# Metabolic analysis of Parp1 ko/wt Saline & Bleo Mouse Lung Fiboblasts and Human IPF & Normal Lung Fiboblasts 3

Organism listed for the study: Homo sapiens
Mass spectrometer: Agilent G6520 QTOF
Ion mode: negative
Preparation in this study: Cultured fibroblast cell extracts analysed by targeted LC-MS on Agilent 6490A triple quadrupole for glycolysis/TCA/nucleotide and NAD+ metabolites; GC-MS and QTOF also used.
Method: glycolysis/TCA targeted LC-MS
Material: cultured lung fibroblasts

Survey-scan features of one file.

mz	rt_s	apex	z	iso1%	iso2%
270.879	1382	7.9e2	-	-	-
306.855	1382	6.4e2	-	-	-
130.087	1382	6.4e2	-	-	-
176.044	1383	1.2e3	-	-	-
248.886	1383	7.7e2	-	-	-
939.989	1383	6.5e2	-	-	-
121.030	1384	9.6e2	-	-	-
306.074	1385	8.2e2	-	-	-
115.075	1385	7.1e2	-	-	-
364.886	1385	6.0e2	-	-	-
285.098	1386	9.8e2	-	-	-
310.900	1386	7.7e2	-	-	-
241.217	1387	6.6e2	-	-	-
314.909	1389	6.2e2	-	-	-
248.045	1390	6.2e2	-	-	-
209.932	1392	8.1e2	-	-	-
234.921	1393	1.3e3	-	-	-
246.889	1393	1.2e3	-	-	-
209.934	1393	9.4e2	-	-	-
176.046	1393	8.0e2	-	-	-
709.937	1394	6.0e2	-	-	-
332.916	1395	7.2e2	-	-	-
364.889	1395	6.3e2	-	-	-
186.974	1396	7.6e2	-	-	-
156.990	1396	7.2e2	-	-	-
248.973	1398	9.3e2	-	-	-
143.106	1398	6.1e2	-	-	-
285.095	1401	1.0e3	-	-	-
984.006	1402	1.3e3	-	-	-
116.968	1404	9.5e2	-	-	-
292.889	1405	1.1e3	-	-	-
119.135	1405	1.1e3	-	-	-
208.070	1405	9.3e2	-	-	-
270.931	1405	8.8e2	-	-	-
325.016	1405	7.3e2	-	-	-
331.916	1405	5.7e2	-	-	-
176.046	1406	9.0e2	-	-	-
234.925	1408	9.5e2	-	-	-
1007.994	1409	5.8e2	-	-	-
194.904	1411	6.0e2	-	-	-
1034.984	1412	8.5e2	-	-	-
176.981	1412	7.4e2	-	-	-
364.885	1412	6.3e2	-	-	-
214.916	1412	5.9e2	-	-	-
193.052	1413	9.4e2	-	-	-
329.919	1413	7.1e2	-	-	-
270.879	1413	6.5e2	-	-	-
152.937	1414	7.6e2	-	-	-
299.003	1414	6.0e2	-	-	-
284.265	1414	5.9e2	-	-	-
299.006	1415	6.0e2	-	-	-
241.216	1416	7.3e2	-	-	-
288.908	1418	1.6e3	-	-	-
983.991	1418	1.1e3	-	-	-
134.895	1419	9.0e2	-	-	-
177.035	1419	6.5e2	-	-	-
191.018	1420	1.1e3	-	-	-
331.920	1420	7.3e2	-	-	-
260.923	1420	6.0e2	-	-	-
270.936	1421	9.0e2	-	-	-
156.987	1421	7.3e2	-	-	-
311.911	1421	6.6e2	-	-	-
285.097	1424	1.1e3	-	-	-
193.054	1424	8.3e2	-	-	-
186.973	1424	7.5e2	-	-	-
259.917	1424	6.0e2	-	-	-
856.980	1426	7.5e2	-	-	-
168.911	1428	7.2e2	-	-	-
259.920	1428	7.0e2	-	-	-
192.902	1429	7.8e2	-	-	-
230.913	1430	6.1e2	-	-	-
174.987	1432	8.6e2	-	-	-
171.136	1432	6.6e2	-	-	-
256.235	1433	1.1e3	-	-	-
338.992	1433	7.4e2	-	-	-
256.237	1434	8.5e2	-	-	-
325.018	1434	7.5e2	-	-	-
209.067	1434	6.1e2	-	-	-
234.920	1435	1.1e3	-	-	-
310.901	1435	9.0e2	-	-	-
314.909	1436	1.0e3	-	-	-
152.935	1437	5.8e2	-	-	-
1063.021	1438	6.9e2	-	-	-
194.904	1441	7.8e2	-	-	-
276.930	1442	8.5e2	-	-	-
176.043	1443	9.9e2	-	-	-
270.879	1443	6.4e2	-	-	-
332.914	1444	1.1e3	-	-	-
270.933	1444	7.6e2	-	-	-
260.917	1444	6.1e2	-	-	-
1007.999	1444	5.8e2	-	-	-
246.888	1445	9.3e2	-	-	-
487.283	1445	5.8e2	-	-	-
211.929	1446	6.2e2	-	-	-
1031.008	1447	1.1e3	-	-	-
119.134	1449	1.5e3	-	-	-
248.970	1449	8.0e2	-	-	-
193.055	1450	7.3e2	-	-	-
173.077	1450	6.2e2	-	-	-
329.917	1450	6.1e2	-	-	-
233.923	1451	1.2e3	-	-	-
338.989	1451	8.1e2	-	-	-
331.915	1452	6.2e2	-	-	-
306.074	1453	9.9e2	-	-	-
152.937	1453	6.6e2	-	-	-
261.055	1454	1.2e3	-	-	-
94.979	1454	5.9e2	-	-	-
284.267	1455	7.7e2	-	-	-
260.919	1455	6.7e2	-	-	-
208.070	1456	7.9e2	-	-	-
257.923	1457	1.1e3	-	-	-
209.935	1457	1.0e3	-	-	-
380.903	1457	6.1e2	-	-	-
285.096	1458	1.0e3	-	-	-
193.052	1458	7.2e2	-	-	-
314.905	1460	1.0e3	-	-	-
177.039	1460	6.5e2	-	-	-
212.924	1461	5.8e2	-	-	-
157.122	1462	9.4e2	-	-	-
234.921	1463	1.2e3	-	-	-
259.919	1463	9.1e2	-	-	-
270.933	1463	6.2e2	-	-	-
292.890	1465	1.4e3	-	-	-
1010.020	1465	8.2e2	-	-	-
94.981	1465	8.0e2	-	-	-
223.018	1465	6.4e2	-	-	-
335.901	1466	7.0e2	-	-	-
314.906	1467	1.1e3	-	-	-
192.958	1467	6.7e2	-	-	-
984.008	1468	1.4e3	-	-	-
982.407	1468	6.2e2	-	-	-
364.887	1469	7.2e2	-	-	-
1063.032	1470	7.7e2	-	-	-
134.893	1470	6.3e2	-	-	-
241.217	1470	6.2e2	-	-	-
299.005	1471	7.7e2	-	-	-
728.996	1472	1.0e3	-	-	-
305.022	1472	9.3e2	-	-	-
581.955	1472	8.4e2	-	-	-
171.139	1472	8.3e2	-	-	-
989.009	1472	7.0e2	-	-	-
1046.004	1472	6.2e2	-	-	-
193.054	1473	8.9e2	-	-	-
329.919	1474	8.5e2	-	-	-
440.871	1474	6.4e2	-	-	-
253.018	1474	5.9e2	-	-	-
755.982	1475	1.0e3	-	-	-
337.896	1475	7.3e2	-	-	-
192.903	1477	7.6e2	-	-	-
241.214	1477	6.9e2	-	-	-
313.909	1477	6.3e2	-	-	-
306.072	1479	7.6e2	-	-	-
152.937	1479	7.5e2	-	-	-
208.072	1479	7.2e2	-	-	-
176.982	1479	6.5e2	-	-	-
396.858	1479	6.4e2	-	-	-
255.823	1479	6.2e2	-	-	-
176.044	1480	1.1e3	-	-	-
209.933	1480	1.1e3	-	-	-
329.923	1480	6.0e2	-	-	-
310.898	1481	6.6e2	-	-	-
186.972	1482	6.0e2	-	-	-
311.910	1483	8.2e2	-	-	-
121.032	1483	6.1e2	-	-	-
257.924	1484	1.2e3	-	-	-
192.955	1484	8.2e2	-	-	-
959.978	1485	1.2e3	-	-	-
285.098	1485	1.1e3	-	-	-
234.923	1485	1.1e3	-	-	-
276.931	1485	7.9e2	-	-	-
257.821	1485	6.5e2	-	-	-
487.287	1485	6.4e2	-	-	-
270.933	1487	7.8e2	-	-	-
248.972	1487	7.7e2	-	-	-
983.308	1487	6.0e2	-	-	-
132.935	1488	7.2e2	-	-	-
260.918	1488	7.0e2	-	-	-
285.045	1488	6.2e2	-	-	-
134.894	1489	6.4e2	-	-	-
310.901	1492	7.1e2	-	-	-
329.918	1492	5.9e2	-	-	-
882.021	1494	7.7e2	-	-	-
212.927	1495	7.0e2	-	-	-
305.020	1496	1.5e3	-	-	-
940.001	1496	9.7e2	-	-	-
1045.998	1496	8.2e2	-	-	-
989.021	1496	7.1e2	-	-	-
1005.977	1496	6.7e2	-	-	-
156.944	1498	1.3e3	-	-	-
1034.988	1498	8.5e2	-	-	-
257.816	1498	7.0e2	-	-	-
364.889	1499	6.3e2	-	-	-
143.106	1501	7.3e2	-	-	-
709.941	1502	7.1e2	-	-	-
329.919	1502	6.2e2	-	-	-
276.933	1503	7.5e2	-	-	-
132.935	1504	7.5e2	-	-	-
959.985	1505	1.7e3	-	-	-
857.966	1505	9.7e2	-	-	-
345.011	1505	7.9e2	-	-	-
